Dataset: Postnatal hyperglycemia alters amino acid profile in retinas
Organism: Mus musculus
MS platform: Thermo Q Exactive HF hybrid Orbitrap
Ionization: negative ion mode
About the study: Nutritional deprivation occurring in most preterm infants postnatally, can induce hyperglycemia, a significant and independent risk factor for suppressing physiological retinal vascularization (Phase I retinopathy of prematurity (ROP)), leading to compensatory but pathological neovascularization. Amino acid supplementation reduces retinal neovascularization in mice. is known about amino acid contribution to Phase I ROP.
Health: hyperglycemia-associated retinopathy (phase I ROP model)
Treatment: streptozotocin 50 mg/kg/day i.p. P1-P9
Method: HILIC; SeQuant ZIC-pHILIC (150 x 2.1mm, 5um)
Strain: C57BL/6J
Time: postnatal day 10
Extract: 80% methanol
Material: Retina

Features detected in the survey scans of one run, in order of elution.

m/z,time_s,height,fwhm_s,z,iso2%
161.046,381,3.5e4,8,-,-
133.059,381,2.5e4,21,-,-
134.972,381,2.4e4,21,-,-
185.082,381,2.2e4,26,-,-
222.914,381,1.9e4,25,-,-
166.055,382,3.0e4,20,-,-
187.999,383,1.0e5,15,-,-
164.057,383,7.6e4,19,-,-
88.039,383,7.5e4,41,-,-
227.992,383,3.8e4,15,-,-
339.983,383,3.4e4,13,-,-
194.024,383,2.3e4,24,-,-
293.964,383,2.1e4,15,-,-
243.025,383,2.1e4,14,-,-
355.016,383,1.7e4,14,-,-
84.950,385,1.4e5,12,-,-
190.017,385,9.3e4,18,-,-
203.032,385,4.7e4,16,-,-
184.967,385,3.7e4,26,-,-
152.013,385,2.4e4,20,-,-
163.039,388,3.5e4,18,-,-
91.005,388,1.7e4,69,-,-
371.008,389,4.1e4,16,-,-
165.978,389,3.1e4,17,-,-
432.069,389,2.4e4,13,-,-
167.016,389,2.3e4,19,-,-
181.005,389,2.3e4,17,-,-
231.044,389,1.9e4,16,-,-
293.021,390,1.7e4,17,-,-
210.043,390,1.6e4,16,-,-
135.044,392,5.9e4,18,-,-
392.077,392,2.3e4,14,-,-
434.087,393,2.8e4,16,-,-
144.065,393,2.5e4,24,-,-
204.033,393,2.4e4,19,-,-
460.157,393,2.0e4,13,-,-
173.046,395,2.4e4,15,-,-
305.036,396,1.4e5,19,1,-
435.089,396,3.1e4,27,-,-
434.141,396,2.0e4,12,-,-
349.026,396,1.6e4,19,-,-
509.114,398,1.3e5,14,1,-
110.997,398,1.0e5,16,-,-
111.039,398,1.0e5,6,-,-
515.109,398,8.2e4,15,1,-
531.096,398,5.0e4,12,1,-
243.130,398,4.9e4,17,-,-
242.993,398,4.6e4,18,-,-
244.059,398,3.9e4,18,-,-
301.140,398,2.9e4,20,-,-
299.019,398,2.7e4,18,-,-
309.034,398,2.6e4,15,-,-
118.917,398,2.4e4,6,-,-
348.068,398,2.4e4,21,-,-
448.103,398,2.3e4,15,-,-
187.108,398,2.2e4,26,-,-
140.034,398,1.9e4,20,-,-
156.065,398,1.7e4,27,-,-
175.011,398,1.7e4,19,-,-
112.016,400,6.5e4,18,-,-
298.106,400,5.7e4,20,-,-
116.927,400,4.5e4,24,-,-
142.050,400,3.8e4,24,-,-
381.006,400,2.9e4,24,-,-
542.176,400,2.7e4,15,-,-
280.042,401,4.6e4,18,-,-
200.055,401,4.4e4,21,-,-
495.117,401,4.2e4,15,-,-
430.123,401,3.9e4,15,1,-
454.150,401,3.5e4,20,-,-
152.034,401,2.5e4,21,-,-
341.039,401,2.4e4,20,-,-
139.050,401,2.3e4,27,-,-
386.120,401,2.1e4,17,-,-
360.998,401,1.8e4,18,-,-
282.039,401,1.7e4,18,-,-
308.062,401,1.7e4,23,-,-
296.100,401,1.6e4,36,-,-
157.051,403,1.3e5,8,-,-
147.066,403,8.7e4,15,-,-
202.073,403,5.4e4,8,-,-
201.077,403,3.1e4,15,-,-
188.057,403,3.1e4,9,-,-
228.088,403,3.0e4,15,-,-
161.046,403,2.9e4,6,-,-
94.962,403,2.8e4,28,-,-
211.073,403,2.3e4,9,-,-
185.082,403,2.1e4,22,-,-
304.078,403,2.0e4,24,-,-
217.084,403,1.9e4,6,-,-
205.072,403,1.7e4,40,-,-
119.035,403,1.7e4,22,-,-
110.024,404,6.8e4,22,-,-
111.040,405,9.1e4,15,-,-
433.073,405,5.0e4,25,-,-
423.065,405,4.4e4,15,-,-
588.144,405,1.8e4,11,-,-
499.114,405,1.6e4,15,-,-
394.092,407,1.3e5,17,1,-
150.022,407,9.2e4,18,-,-
180.033,407,6.4e4,28,-,-
424.103,407,5.6e4,16,-,-
413.168,407,3.6e4,21,-,-
324.986,407,3.4e4,24,-,-
481.194,407,2.4e4,23,-,-
417.165,407,2.1e4,15,-,-
165.068,407,2.1e4,16,-,-
401.082,408,1.5e5,11,1,-
164.109,408,4.7e4,17,-,-
255.044,408,3.9e4,17,-,-
322.988,408,3.0e4,28,-,-
443.107,408,2.1e4,11,-,-
204.063,408,1.9e4,18,-,-
245.077,410,1.3e5,18,-,-
147.044,410,1.0e5,17,1,-
173.094,410,8.6e4,11,-,-
328.045,410,6.7e4,20,-,-
559.103,410,1.6e4,11,-,-
136.027,412,1.1e5,7,-,-
164.108,412,5.9e4,14,-,-
292.140,412,4.4e4,18,-,-
121.028,412,3.7e4,74,-,-
120.044,412,3.3e4,11,-,-
425.013,412,2.8e4,16,-,-
222.854,412,2.5e4,10,-,-
410.157,412,1.9e4,9,-,-
156.074,412,1.7e4,13,-,-
322.092,413,1.4e5,13,1,-
135.002,413,1.0e5,5,-,-
350.109,413,6.6e4,18,-,-
406.092,413,3.7e4,12,1,-
194.905,413,1.8e4,11,-,-
341.079,414,5.3e4,13,-,-
161.064,414,4.9e4,17,-,-
344.074,414,2.8e4,25,-,-
437.068,414,2.6e4,10,-,-
250.108,414,2.3e4,21,-,-
333.094,414,2.1e4,17,-,-
131.035,415,1.4e5,7,-,-
171.067,415,9.8e4,5,-,-
300.110,415,9.7e4,13,1,-
157.051,415,7.8e4,7,-,-
177.077,415,6.2e4,5,-,-
190.072,415,5.3e4,6,-,-
216.088,415,4.8e4,4,-,-
172.062,415,4.5e4,5,-,-
134.071,415,4.0e4,9,-,-
381.116,415,3.9e4,13,-,-
332.119,415,3.8e4,12,-,-
191.093,415,3.5e4,6,-,-
214.073,415,3.3e4,5,-,-
151.061,415,2.5e4,4,-,-
135.066,415,2.5e4,8,-,-
106.020,415,2.5e4,9,-,-
173.046,415,2.1e4,10,-,-
480.113,417,6.9e4,14,1,-
175.062,417,6.3e4,9,-,-
310.137,417,3.0e4,10,-,-
308.073,417,2.5e4,9,-,-
184.062,417,2.5e4,15,-,-
165.038,417,1.8e4,26,-,-
490.140,417,1.7e4,12,-,-
136.027,418,1.5e5,11,-,-
162.022,418,9.3e4,16,-,-
338.037,418,4.3e4,16,-,-
199.037,418,3.8e4,19,-,-
88.792,418,2.6e4,19,-,-
140.071,418,2.5e4,26,-,-
451.072,419,7.5e4,11,-,-
346.119,419,6.5e4,21,-,-
308.996,419,5.7e4,18,-,-
222.851,419,5.1e4,16,-,-
223.963,419,5.1e4,15,-,-
89.255,419,2.8e4,20,-,-
239.140,419,2.6e4,136,-,-
331.007,419,2.5e4,10,-,-
91.029,419,2.5e4,8,-,-
254.990,419,2.3e4,19,-,-
258.079,419,2.3e4,10,-,-
225.961,419,1.6e4,18,-,-
270.975,420,1.4e5,14,-,-
271.069,420,1.1e5,13,-,-
135.058,420,9.4e4,13,-,-
473.054,420,3.7e4,14,-,-
187.086,420,2.7e4,15,-,-
318.082,420,2.5e4,9,-,-
165.039,420,2.4e4,27,-,-
278.070,420,2.0e4,29,-,-
135.002,422,8.9e4,11,-,-
188.060,422,5.1e4,11,-,-
309.025,422,4.5e4,10,-,-
329.036,422,4.2e4,14,-,-
290.983,422,3.5e4,14,-,-
267.110,422,3.3e4,16,-,-
461.769,422,2.9e4,15,-,-
905.057,422,2.9e4,16,-,-
133.030,422,2.7e4,14,-,-
225.062,422,2.2e4,11,-,-
69.836,422,2.0e4,13,-,-
226.268,422,2.0e4,24,-,-
115.020,423,8.8e4,16,-,-
187.088,423,3.5e4,14,-,-
504.139,423,3.1e4,11,-,-
157.132,423,3.0e4,14,-,-
78.294,423,2.3e4,16,-,-
69.836,423,2.2e4,15,-,-
222.015,423,1.6e4,6,-,-
287.989,424,1.1e5,15,-,-
337.015,424,1.1e5,13,-,-
289.985,424,7.8e4,14,-,-
179.055,424,6.7e4,16,-,-
222.853,424,6.5e4,11,-,-
211.008,424,6.0e4,13,-,-
111.008,424,3.7e4,35,-,-
89.254,424,3.6e4,16,-,-
628.519,424,3.5e4,18,-,-
269.979,424,3.4e4,19,-,-
353.544,424,2.6e4,23,-,-
294.049,424,2.5e4,20,-,-
133.887,424,2.4e4,15,-,-
473.200,424,2.2e4,16,-,-
223.039,425,1.4e5,16,-,-
226.083,425,8.4e4,14,-,-
204.087,425,7.5e4,13,-,-
88.793,425,4.2e4,10,-,-
905.070,425,4.1e4,21,-,-
88.791,425,4.1e4,18,-,-
461.773,425,3.8e4,12,-,-
279.344,425,3.1e4,19,-,-
287.070,425,2.7e4,29,-,-
226.270,425,2.6e4,16,-,-
88.386,425,2.6e4,9,-,-
201.057,425,2.3e4,19,-,-
114.023,425,2.2e4,14,-,-
115.444,425,2.0e4,19,-,-
71.013,427,1.2e5,20,-,-
219.013,427,1.1e5,20,-,-
235.082,427,7.4e4,13,-,-
154.946,427,6.6e4,13,-,-
336.898,427,4.2e4,16,-,-
324.075,427,3.1e4,10,-,-
377.008,427,2.6e4,7,-,-
366.963,427,2.3e4,16,-,-
100.564,427,2.3e4,18,-,-
205.034,427,2.3e4,7,-,-
279.347,427,2.0e4,14,-,-
192.997,428,5.6e4,16,-,-
262.977,428,4.2e4,10,-,-
124.000,428,3.9e4,15,-,-
174.954,428,3.9e4,11,-,-
302.970,428,3.8e4,9,-,-
190.988,428,3.0e4,15,-,-
113.988,428,2.1e4,66,-,-
240.995,428,1.6e4,10,-,-
236.998,429,6.9e4,10,-,-
173.956,429,5.0e4,14,-,-
95.024,429,4.6e4,6,-,-
134.035,429,4.0e4,10,-,-
232.924,429,3.4e4,13,-,-
230.981,429,3.4e4,12,-,-
260.096,429,3.3e4,12,-,-
68.013,429,3.1e4,11,-,-
86.024,429,2.6e4,70,-,-
145.982,429,2.2e4,11,-,-
220.008,430,1.1e5,11,-,-
161.044,430,7.5e4,14,-,-
112.039,430,2.8e4,18,-,-
276.931,430,2.4e4,8,-,-
104.042,430,2.4e4,17,-,-
168.049,430,2.0e4,31,-,-
88.978,432,5.8e4,8,-,-
204.051,432,4.6e4,14,-,-
156.942,432,4.0e4,14,-,-
184.967,432,2.5e4,14,-,-
250.036,432,2.1e4,10,-,-
298.913,432,1.7e4,10,-,-
113.034,432,1.6e4,9,-,-
162.959,433,8.5e4,10,-,-
188.938,433,8.4e4,12,-,-
120.055,433,7.4e4,6,-,-
148.050,433,6.7e4,16,-,-
171.067,433,6.6e4,6,-,-
157.051,433,6.0e4,4,-,-
228.931,433,5.0e4,10,-,-
172.062,433,4.9e4,7,-,-
194.939,433,4.3e4,13,-,-
108.019,433,4.0e4,9,-,-
213.089,433,4.0e4,6,-,-
235.039,433,3.6e4,12,-,-
198.078,433,3.3e4,14,-,-
144.056,433,2.9e4,6,-,-
216.088,433,2.7e4,5,-,-
146.071,433,2.7e4,6,-,-
186.113,433,2.6e4,13,-,-
206.046,433,2.5e4,12,-,-
147.029,433,2.4e4,47,-,-
190.073,433,2.4e4,13,-,-
241.990,433,2.2e4,8,-,-
237.088,433,2.2e4,21,-,-
258.921,433,2.2e4,13,-,-
201.077,433,2.2e4,8,-,-
165.077,433,2.1e4,6,-,-
243.099,433,2.1e4,8,-,-
160.050,433,2.0e4,12,-,-
214.073,433,1.8e4,13,-,-
166.061,433,1.7e4,15,-,-
96.055,433,1.7e4,12,-,-
204.912,433,1.7e4,8,-,-
152.001,434,1.4e5,20,-,-
166.956,434,5.9e4,17,-,-
122.966,434,5.1e4,13,-,-
134.972,434,3.4e4,10,-,-
222.914,434,2.3e4,8,-,-
160.948,434,1.6e4,40,-,-
196.866,436,2.0e4,19,-,-
267.047,437,1.5e5,15,-,-
133.051,437,4.3e4,10,-,-
215.064,437,2.6e4,8,-,-
185.154,437,1.8e4,75,-,-
313.931,438,5.4e4,20,-,-
93.018,438,3.8e4,16,-,-
236.953,438,3.4e4,18,1,-
207.944,438,3.3e4,11,-,-
237.950,438,2.1e4,21,-,-
185.962,438,2.0e4,11,-,-
101.980,440,5.9e4,14,-,-
146.932,440,3.1e4,20,-,-
130.059,440,2.9e4,17,-,-
193.071,440,2.7e4,18,-,-
252.930,440,2.0e4,8,-,-
116.034,441,9.9e4,18,-,-
171.067,441,3.2e4,8,-,-
339.927,441,2.7e4,11,-,-
186.957,441,2.7e4,8,-,-
236.979,441,1.7e4,14,-,-
254.015,441,1.6e4,22,-,-
231.943,442,9.0e4,9,-,-
316.921,442,3.1e4,8,-,-
374.033,442,2.1e4,15,-,-
147.962,442,2.0e4,17,-,-
231.098,444,6.2e4,20,1,-
225.926,444,5.8e4,11,-,-
273.076,444,3.4e4,14,-,-
187.035,444,2.5e4,13,-,-
165.031,444,2.2e4,20,-,-
201.112,444,1.7e4,21,-,-
189.003,445,8.8e4,17,-,-
124.983,445,5.8e4,13,-,-
133.051,445,3.7e4,6,-,-
184.072,445,3.2e4,15,-,-
146.933,445,2.9e4,14,-,-
437.028,445,2.3e4,13,-,-
159.066,445,2.1e4,7,-,-
236.004,446,9.3e4,27,-,-
150.920,446,8.2e4,14,-,-
209.948,446,6.1e4,13,-,-
328.100,446,4.1e4,10,-,-
130.060,446,3.6e4,11,-,-
152.918,446,3.5e4,14,-,-
136.100,446,3.4e4,15,-,-
213.012,446,2.6e4,17,-,-
350.081,446,2.3e4,10,-,-
241.898,446,1.7e4,8,-,-
251.999,446,1.7e4,16,-,-
93.018,448,3.8e4,10,-,-
196.072,448,3.5e4,14,-,-
449.116,448,2.5e4,11,-,-
352.051,449,1.4e5,17,1,-
128.060,449,3.3e4,20,-,-
294.094,449,2.9e4,17,-,-
348.091,449,1.8e4,22,-,-
598.150,451,1.5e5,11,1,4
533.185,451,5.1e4,11,-,-
176.055,451,4.8e4,13,-,-
191.030,451,4.4e4,13,-,-
411.127,451,3.6e4,17,1,-
331.066,451,3.1e4,18,-,-
150.016,451,2.9e4,10,-,-
322.069,451,2.4e4,13,-,-
357.089,451,2.2e4,17,-,-
418.098,451,2.2e4,17,-,-
620.132,451,2.0e4,10,-,-
386.120,452,1.0e5,18,-,-
89.039,452,6.3e4,18,-,-
155.009,454,1.4e5,18,-,-
132.055,455,1.4e5,15,-,-
131.035,455,9.6e4,12,-,-
136.050,455,9.3e4,8,-,-
91.029,455,9.3e4,56,-,-
163.061,455,8.9e4,15,-,-
122.035,455,6.5e4,15,-,-
133.051,455,6.5e4,14,-,-
157.051,455,5.1e4,12,-,-
159.066,455,4.9e4,10,-,-
118.040,455,4.5e4,6,-,-
134.035,455,4.5e4,15,-,-
175.061,455,4.2e4,8,-,-
68.013,455,3.9e4,7,-,-
172.062,455,3.9e4,8,-,-
171.067,455,3.9e4,10,-,-
